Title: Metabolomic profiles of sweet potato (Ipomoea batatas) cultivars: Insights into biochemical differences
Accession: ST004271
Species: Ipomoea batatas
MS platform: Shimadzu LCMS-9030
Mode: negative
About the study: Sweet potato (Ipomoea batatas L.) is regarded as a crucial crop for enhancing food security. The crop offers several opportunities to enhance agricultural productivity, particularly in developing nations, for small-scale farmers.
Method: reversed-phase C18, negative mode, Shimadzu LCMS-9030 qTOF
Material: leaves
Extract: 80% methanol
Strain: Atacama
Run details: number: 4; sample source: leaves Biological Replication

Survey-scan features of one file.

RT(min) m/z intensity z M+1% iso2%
3.85 726.1761 1.1e3 1 67 -
3.85 514.8852 1.0e3 - - -
3.86 579.1361 3.7e3 - - -
3.86 903.2283 2.1e3 - - -
3.86 516.8741 1.5e3 - - -
3.86 701.1390 1.5e3 1 54 -
3.86 518.6073 1.4e3 - - -
3.86 492.1239 1.3e3 - - -
3.86 805.0764 1.1e3 - - -
3.86 433.2083 3.3e3 - - -
3.86 895.1964 2.5e3 1 52 -
3.86 811.1919 2.4e3 1 44 -
3.86 379.0670 1.6e3 - - -
3.86 576.1451 1.5e3 - - -
3.86 845.0894 1.3e3 1 40 -
3.86 861.2001 1.1e3 - - -
3.86 885.2018 1.1e3 - - -
3.86 453.0600 1.1e3 - - -
3.86 345.0653 1.0e3 - - -
3.86 725.1720 2.8e3 - - -
3.86 469.0488 2.1e3 - - -
3.86 337.0566 1.6e3 - - -
3.86 739.1883 1.4e3 - - -
3.86 753.1711 1.3e3 - - -
3.87 903.2013 1.8e3 - - -
3.87 835.1762 1.6e3 1 56 -
3.87 403.1607 1.5e3 - - -
3.87 580.1400 1.5e3 - - -
3.87 628.1130 1.3e3 - - -
3.87 799.1879 1.2e3 - - -
3.87 883.1897 1.2e3 - - -
3.87 369.1127 2.4e3 - - -
3.87 407.0549 2.0e3 - - -
3.87 999.2125 1.8e3 - - -
3.87 514.6106 1.6e3 - - -
3.87 806.1727 1.4e3 - - -
3.87 396.1364 1.3e3 - - -
3.87 552.1009 1.1e3 - - -
3.87 491.1209 4.0e3 - - -
3.87 969.2742 1.5e3 1 51 -
3.88 753.1082 1.9e3 - - -
3.88 724.1617 1.7e3 - - -
3.88 512.9220 1.7e3 - - -
3.88 857.1998 1.2e3 - - -
3.88 601.1549 1.0e3 - - -
3.88 515.0622 3.6e3 - - -
3.88 977.2057 2.5e3 - - -
3.88 517.8083 1.8e3 - - -
3.88 531.0759 1.6e3 - - -
3.89 989.2383 3.3e3 1 60 25
3.89 629.1971 2.0e3 - - -
3.89 306.9770 1.3e3 - - -
3.89 727.0918 1.2e3 2 78 -
3.89 870.1876 1.2e3 - - -
3.89 514.2033 1.1e3 - - -
3.89 777.1721 2.7e3 1 51 -
3.89 805.1687 2.6e3 - - -
3.89 515.6820 2.5e3 - - -
3.89 447.1342 2.5e3 - - -
3.89 871.1800 1.9e3 - - -
3.89 925.2094 1.8e3 - - -
3.89 451.1583 1.4e3 - - -
3.89 985.2527 1.3e3 - - -
3.89 753.6098 1.2e3 - - -
3.89 937.2085 1.1e3 - - -
3.89 299.9560 2.5e3 - - -
3.89 689.1339 1.3e3 1 46 -
3.89 633.0567 1.1e3 - - -
3.89 173.0452 1.1e3 - - -
3.89 866.1919 1.0e3 - - -
3.90 859.2342 2.4e3 1 53 -
3.90 225.0223 1.5e3 - - -
3.90 900.2294 1.3e3 - - -
3.90 856.1908 1.2e3 - - -
3.90 512.6075 1.0e3 - - -
3.90 628.2013 3.8e3 - - -
3.90 863.1708 3.1e3 - - -
3.90 963.2600 2.0e3 - - -
3.90 883.2019 1.9e3 - - -
3.90 354.0274 1.5e3 - - -
3.90 755.1847 1.3e3 1 50 -
3.90 803.1876 1.1e3 - - -
3.91 343.1073 2.3e3 - - -
3.91 495.0433 1.9e3 2 67 -
3.91 300.0274 1.6e3 - - -
3.91 993.2339 1.5e3 1 74 -
3.91 981.2718 1.3e3 - - -
3.91 352.9650 1.3e3 - - -
3.91 821.1078 3.1e3 1 47 30
3.91 901.1894 2.4e3 1 50 -
3.91 451.1544 2.1e3 - - -
3.91 635.1505 1.9e3 - - -
3.91 511.0904 1.5e3 - - -
3.91 815.2058 1.4e3 1 65 -
3.91 809.1781 3.5e3 1 45 -
3.91 840.2110 2.5e3 - - -
3.91 299.9621 2.1e3 - - -
3.91 635.1429 1.9e3 - - -
3.91 515.0551 1.8e3 - - -
3.91 735.1030 1.3e3 - - -
